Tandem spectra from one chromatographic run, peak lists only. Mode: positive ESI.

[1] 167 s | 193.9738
x=58.066 y=25
x=59.074 y=1
x=107.049 y=19
x=135.044 y=100
x=170.958 y=1

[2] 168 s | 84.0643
x=56.050 y=100
x=57.071 y=2
x=60.958 y=11
x=67.055 y=3
x=72.028 y=5

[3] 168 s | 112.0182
x=56.965 y=53
x=61.041 y=15
x=68.008 y=27
x=68.050 y=4
x=70.066 y=5
x=70.943 y=17
x=74.976 y=4
x=77.013 y=97
x=84.045 y=4
x=84.081 y=5
x=86.018 y=30
x=88.005 y=6
x=89.002 y=100
x=98.008 y=75
x=107.013 y=4

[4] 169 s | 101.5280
x=56.965 y=100
x=61.008 y=1
x=70.013 y=18
x=79.018 y=54
x=88.023 y=17

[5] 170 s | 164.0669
x=81.945 y=4
x=82.014 y=18
x=84.960 y=5
x=100.025 y=100
x=102.091 y=2
x=116.966 y=10
x=117.966 y=16
x=118.035 y=26
x=118.065 y=3
x=120.102 y=3
x=123.014 y=3
x=123.040 y=10
x=139.982 y=11
x=140.030 y=5
x=140.982 y=20
x=141.025 y=66
x=146.020 y=3
x=164.070 y=5

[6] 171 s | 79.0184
x=52.257 y=2
x=54.634 y=2
x=55.161 y=2
x=56.966 y=100
x=58.505 y=3
x=60.386 y=2
x=63.998 y=4
x=67.511 y=13
x=70.952 y=2
x=70.956 y=8
x=76.516 y=5
x=79.022 y=14

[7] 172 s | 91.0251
x=51.181 y=3
x=54.410 y=3
x=56.965 y=100
x=57.471 y=2
x=58.505 y=6
x=67.511 y=17
x=76.516 y=12
x=79.018 y=20
x=88.023 y=5

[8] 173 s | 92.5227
x=60.958 y=100
x=61.901 y=5
x=81.015 y=20
x=90.020 y=19

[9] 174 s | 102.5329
x=56.965 y=100
x=70.013 y=10
x=79.018 y=38
x=88.024 y=21
x=97.028 y=1

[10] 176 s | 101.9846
x=56.965 y=100
x=61.008 y=1
x=70.013 y=14
x=79.018 y=51
x=88.023 y=23

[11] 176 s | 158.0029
x=56.965 y=4
x=60.987 y=2
x=78.997 y=25
x=84.960 y=2
x=97.008 y=65
x=106.992 y=60
x=120.023 y=3
x=125.002 y=100
x=130.008 y=6
x=148.018 y=6
x=158.003 y=4

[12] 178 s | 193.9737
x=58.066 y=23
x=59.074 y=1
x=107.049 y=18
x=135.044 y=100

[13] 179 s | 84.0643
x=56.050 y=100
x=60.958 y=6
x=72.028 y=3

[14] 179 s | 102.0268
x=56.965 y=100
x=61.008 y=1
x=70.013 y=14
x=79.018 y=49
x=88.024 y=23

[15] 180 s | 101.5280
x=56.965 y=100
x=61.008 y=1
x=70.013 y=19
x=79.018 y=56
x=88.023 y=16

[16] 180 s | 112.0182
x=56.965 y=48
x=59.002 y=3
x=61.040 y=26
x=68.008 y=36
x=70.942 y=14
x=77.013 y=74
x=84.045 y=4
x=86.019 y=35
x=86.952 y=3
x=88.004 y=6
x=89.002 y=100
x=98.007 y=61
x=106.992 y=3

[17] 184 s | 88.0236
x=60.045 y=11
x=70.066 y=100
x=71.013 y=41
x=71.086 y=5

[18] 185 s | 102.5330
x=56.965 y=100
x=70.013 y=13
x=79.018 y=40
x=88.024 y=22

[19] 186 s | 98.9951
x=55.055 y=3
x=56.965 y=100
x=58.030 y=3
x=71.050 y=8
x=72.045 y=4
x=72.938 y=5
x=79.055 y=12
x=81.045 y=4
x=81.070 y=4
x=87.004 y=29

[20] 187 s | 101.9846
x=56.965 y=100
x=61.008 y=2
x=70.013 y=14
x=79.018 y=50
x=88.024 y=25

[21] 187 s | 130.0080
x=60.958 y=2
x=60.987 y=4
x=74.024 y=5
x=78.998 y=19
x=84.045 y=13
x=84.081 y=3
x=88.953 y=28
x=97.008 y=100
x=102.013 y=3
x=106.963 y=5
x=120.024 y=25
x=124.974 y=2
x=125.003 y=2
x=130.009 y=4

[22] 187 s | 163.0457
x=56.965 y=3
x=76.928 y=3
x=80.946 y=29
x=84.960 y=13
x=98.956 y=9
x=105.034 y=4
x=116.966 y=48
x=122.019 y=8
x=135.007 y=1
x=138.034 y=10
x=139.982 y=80
x=140.030 y=100
x=163.046 y=37

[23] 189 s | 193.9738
x=58.066 y=26
x=107.049 y=18
x=135.044 y=100
x=170.958 y=1
x=176.070 y=1

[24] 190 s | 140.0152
x=56.966 y=26
x=70.942 y=1
x=73.030 y=1
x=74.097 y=100
x=80.946 y=9
x=98.956 y=2
x=98.975 y=1
x=105.032 y=1
x=114.089 y=11
x=116.966 y=29
x=116.973 y=6
x=116.987 y=1

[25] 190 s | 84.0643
x=56.050 y=100
x=57.071 y=4
x=60.958 y=4

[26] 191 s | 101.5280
x=56.965 y=100
x=61.008 y=1
x=70.013 y=18
x=79.018 y=57
x=88.024 y=17

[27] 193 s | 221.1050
x=84.960 y=2
x=90.977 y=35
x=138.963 y=1
x=156.974 y=11
x=174.985 y=100
x=179.990 y=8
x=198.001 y=41

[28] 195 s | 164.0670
x=56.966 y=3
x=71.057 y=4
x=71.060 y=2
x=72.081 y=13
x=82.014 y=23
x=100.025 y=100
x=102.092 y=4
x=117.966 y=7
x=118.035 y=26
x=123.040 y=17
x=128.081 y=13
x=137.086 y=3
x=139.982 y=3
x=140.030 y=8
x=140.982 y=11
x=141.025 y=48
x=141.050 y=3
x=164.070 y=3

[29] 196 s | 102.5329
x=56.965 y=100
x=70.013 y=13
x=79.018 y=49
x=88.024 y=20

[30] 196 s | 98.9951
x=56.965 y=100
x=71.050 y=7
x=71.061 y=4
x=75.907 y=3
x=77.999 y=4
x=81.045 y=4
x=81.070 y=8
x=87.005 y=17

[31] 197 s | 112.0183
x=56.966 y=52
x=61.040 y=22
x=68.008 y=30
x=69.899 y=33
x=70.066 y=4
x=70.942 y=8
x=77.013 y=95
x=84.081 y=5
x=86.019 y=38
x=88.023 y=4
x=89.002 y=100
x=98.008 y=65

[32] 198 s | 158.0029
x=56.965 y=5
x=60.987 y=3
x=78.998 y=26
x=97.008 y=66
x=106.992 y=58
x=120.024 y=5
x=125.003 y=100
x=130.008 y=8
x=148.018 y=9
x=158.003 y=3

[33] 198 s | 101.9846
x=56.965 y=100
x=70.013 y=14
x=79.018 y=48
x=88.024 y=25

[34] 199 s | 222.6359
x=72.081 y=19
x=158.970 y=6
x=174.985 y=4
x=176.980 y=100
x=181.986 y=7
x=194.991 y=14
x=199.996 y=67
x=211.128 y=1
x=212.096 y=2

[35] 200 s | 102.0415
x=56.965 y=100
x=70.013 y=12
x=79.018 y=52
x=88.023 y=21

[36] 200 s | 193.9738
x=56.966 y=5
x=58.066 y=27
x=72.081 y=3
x=107.049 y=20
x=135.044 y=100
x=150.077 y=2
x=170.959 y=1
x=170.972 y=2
x=176.070 y=1

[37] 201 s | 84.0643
x=56.050 y=100
x=57.071 y=49
x=60.958 y=6
x=72.029 y=3

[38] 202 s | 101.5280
x=56.058 y=1
x=56.965 y=100
x=61.008 y=1
x=70.013 y=18
x=79.018 y=54
x=88.023 y=16

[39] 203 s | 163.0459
x=56.965 y=2
x=76.928 y=1
x=80.946 y=25
x=84.960 y=10
x=97.992 y=1
x=98.956 y=8
x=105.034 y=5
x=116.966 y=39
x=122.019 y=6
x=128.030 y=1
x=138.034 y=6
x=139.982 y=67
x=140.030 y=100
x=163.046 y=42

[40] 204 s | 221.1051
x=56.965 y=1
x=84.960 y=2
x=90.977 y=31
x=156.974 y=11
x=174.985 y=100
x=179.990 y=9
x=198.001 y=39

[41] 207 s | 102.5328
x=56.965 y=100
x=70.013 y=11
x=79.018 y=45
x=88.023 y=18

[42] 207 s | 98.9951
x=55.055 y=5
x=56.965 y=100
x=70.923 y=11
x=71.050 y=5
x=72.045 y=5
x=79.055 y=4
x=81.045 y=5
x=81.071 y=4
x=83.877 y=3
x=87.004 y=18

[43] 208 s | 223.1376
x=55.055 y=2
x=56.965 y=1
x=57.071 y=1
x=72.081 y=43
x=73.085 y=2
x=140.959 y=1
x=158.970 y=7
x=174.985 y=4
x=175.064 y=1
x=176.980 y=100
x=181.986 y=8
x=189.080 y=2
x=193.122 y=2
x=194.991 y=13
x=199.996 y=69
x=205.131 y=1
x=211.128 y=2
x=212.095 y=4

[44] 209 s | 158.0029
x=56.965 y=4
x=60.987 y=2
x=72.081 y=2
x=78.997 y=23
x=97.008 y=64
x=106.992 y=54
x=112.076 y=2
x=112.112 y=2
x=120.023 y=4
x=125.003 y=100
x=130.008 y=7
x=148.018 y=8
x=158.003 y=2

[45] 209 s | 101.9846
x=56.965 y=100
x=61.008 y=1
x=70.013 y=15
x=79.018 y=53
x=88.024 y=26

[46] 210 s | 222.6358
x=55.055 y=2
x=56.965 y=1
x=57.071 y=1
x=72.081 y=45
x=140.958 y=2
x=156.138 y=1
x=158.970 y=6
x=174.985 y=3
x=175.064 y=1
x=176.980 y=100
x=181.986 y=7
x=189.080 y=2
x=193.122 y=3
x=194.991 y=15
x=199.996 y=70
x=211.128 y=3
x=212.096 y=5

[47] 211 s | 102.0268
x=56.965 y=100
x=70.013 y=14
x=79.018 y=53
x=88.024 y=28

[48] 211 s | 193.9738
x=56.966 y=4
x=58.066 y=25
x=59.074 y=1
x=72.082 y=3
x=107.049 y=18
x=135.044 y=100
x=136.070 y=2
x=150.077 y=2
x=170.958 y=2
x=176.070 y=2

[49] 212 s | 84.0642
x=56.050 y=100
x=57.071 y=33
x=67.055 y=3
x=73.032 y=3

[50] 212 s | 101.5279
x=56.965 y=100
x=61.008 y=1
x=70.013 y=18
x=79.018 y=55
x=88.023 y=17

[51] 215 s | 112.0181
x=56.965 y=50
x=61.040 y=14
x=68.008 y=42
x=70.066 y=4
x=70.942 y=6
x=77.013 y=100
x=79.018 y=4
x=86.018 y=32
x=89.002 y=81
x=91.025 y=4
x=98.008 y=59
x=108.915 y=4

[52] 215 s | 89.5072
x=61.029 y=100
x=72.045 y=19
x=72.081 y=96
x=87.005 y=3

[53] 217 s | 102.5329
x=56.965 y=100
x=58.962 y=1
x=70.013 y=11
x=79.018 y=42
x=88.023 y=22
x=97.029 y=1

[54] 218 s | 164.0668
x=56.965 y=9
x=75.946 y=2
x=81.945 y=2
x=82.014 y=21
x=100.025 y=100
x=102.092 y=3
x=116.966 y=3
x=117.966 y=3
x=118.035 y=27
x=120.033 y=11
x=123.040 y=14
x=129.038 y=7
x=129.070 y=2
x=139.982 y=3
x=140.030 y=3
x=140.982 y=12
x=141.025 y=43
x=141.050 y=3

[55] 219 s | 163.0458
x=56.965 y=4
x=76.929 y=1
x=80.946 y=25
x=84.960 y=11
x=98.956 y=8
x=105.034 y=5
x=116.966 y=47
x=117.070 y=1
x=120.033 y=4
x=122.019 y=4
x=129.039 y=4
x=138.034 y=8
x=139.982 y=72
x=140.030 y=100
x=163.046 y=52

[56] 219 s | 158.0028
x=56.965 y=5
x=60.987 y=2
x=74.024 y=1
x=78.997 y=23
x=97.008 y=64
x=106.992 y=60
x=112.076 y=1
x=112.112 y=2
x=120.024 y=6
x=125.002 y=100
x=130.008 y=8
x=148.018 y=9
x=158.003 y=3

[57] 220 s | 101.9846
x=56.965 y=100
x=70.013 y=14
x=79.018 y=48
x=88.023 y=22

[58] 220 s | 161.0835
x=56.965 y=34
x=60.958 y=8
x=72.082 y=4
x=72.938 y=5
x=78.950 y=14
x=84.960 y=25
x=88.953 y=4
x=96.960 y=5
x=105.071 y=4
x=113.964 y=7
x=114.971 y=18
x=120.023 y=5
x=131.973 y=4
x=137.987 y=29
x=138.034 y=100

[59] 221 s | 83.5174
x=54.301 y=17
x=56.050 y=100
x=58.847 y=18
x=61.126 y=20

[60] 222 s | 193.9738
x=58.066 y=27
x=70.940 y=2
x=107.049 y=22
x=135.044 y=100
x=152.947 y=2
x=170.959 y=1

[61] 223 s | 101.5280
x=56.965 y=100
x=61.008 y=1
x=70.013 y=19
x=79.018 y=56
x=88.024 y=17

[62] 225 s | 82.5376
x=55.055 y=72
x=56.965 y=100
x=63.096 y=12
x=71.030 y=31

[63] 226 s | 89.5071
x=61.029 y=63
x=70.066 y=5
x=72.045 y=14
x=72.081 y=100

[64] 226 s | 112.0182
x=56.966 y=51
x=59.003 y=5
x=61.040 y=24
x=68.008 y=54
x=77.013 y=100
x=86.018 y=28
x=88.004 y=6
x=89.002 y=82
x=94.030 y=5
x=98.008 y=57

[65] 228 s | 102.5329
x=56.965 y=100
x=70.013 y=13
x=79.018 y=41
x=88.023 y=17

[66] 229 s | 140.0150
x=56.965 y=29
x=57.935 y=2
x=72.029 y=1
x=74.097 y=100
x=80.946 y=5
x=114.089 y=9
x=116.965 y=14
x=116.972 y=6

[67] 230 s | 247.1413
x=65.917 y=2
x=83.061 y=2
x=95.074 y=2
x=124.087 y=100
x=134.947 y=2
x=152.840 y=2
x=182.936 y=4
x=182.956 y=5
x=191.941 y=5
x=200.965 y=8
x=203.932 y=3
x=220.131 y=24
x=247.142 y=93

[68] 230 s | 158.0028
x=56.965 y=6
x=60.987 y=2
x=70.066 y=1
x=78.998 y=23
x=97.008 y=63
x=106.992 y=56
x=112.076 y=1
x=112.112 y=1
x=120.023 y=6
x=125.003 y=100
x=130.008 y=9
x=148.018 y=10
x=158.003 y=3

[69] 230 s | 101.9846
x=56.965 y=100
x=61.008 y=2
x=70.013 y=13
x=79.018 y=50
x=88.023 y=22
x=97.029 y=1

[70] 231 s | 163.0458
x=56.965 y=2
x=76.928 y=1
x=80.946 y=19
x=84.960 y=7
x=98.956 y=6
x=105.034 y=5
x=116.966 y=34
x=122.019 y=6
x=138.034 y=7
x=139.982 y=61
x=140.030 y=100
x=145.065 y=1
x=163.046 y=49

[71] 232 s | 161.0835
x=56.965 y=28
x=60.958 y=8
x=72.938 y=5
x=78.049 y=3
x=78.950 y=7
x=84.960 y=18
x=88.954 y=4
x=94.891 y=3
x=105.070 y=8
x=113.964 y=8
x=114.971 y=17
x=117.070 y=4
x=120.024 y=8
x=131.974 y=3
x=137.987 y=25
x=138.034 y=100
x=161.083 y=4

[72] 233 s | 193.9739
x=56.965 y=2
x=58.066 y=27
x=59.074 y=2
x=107.049 y=19
x=135.044 y=100
x=170.958 y=2

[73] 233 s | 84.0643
x=56.050 y=100
x=57.071 y=4
x=70.939 y=12

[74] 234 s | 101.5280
x=56.965 y=100
x=61.008 y=2
x=70.013 y=18
x=79.018 y=53
x=88.023 y=17

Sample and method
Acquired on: Q Exactive Plus
Setting: city: Mustang
Material: backyard soil
State: OK
Extract: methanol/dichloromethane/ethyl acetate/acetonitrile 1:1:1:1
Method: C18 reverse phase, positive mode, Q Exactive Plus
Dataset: Universtiy of Oklahoma USA soils 2019
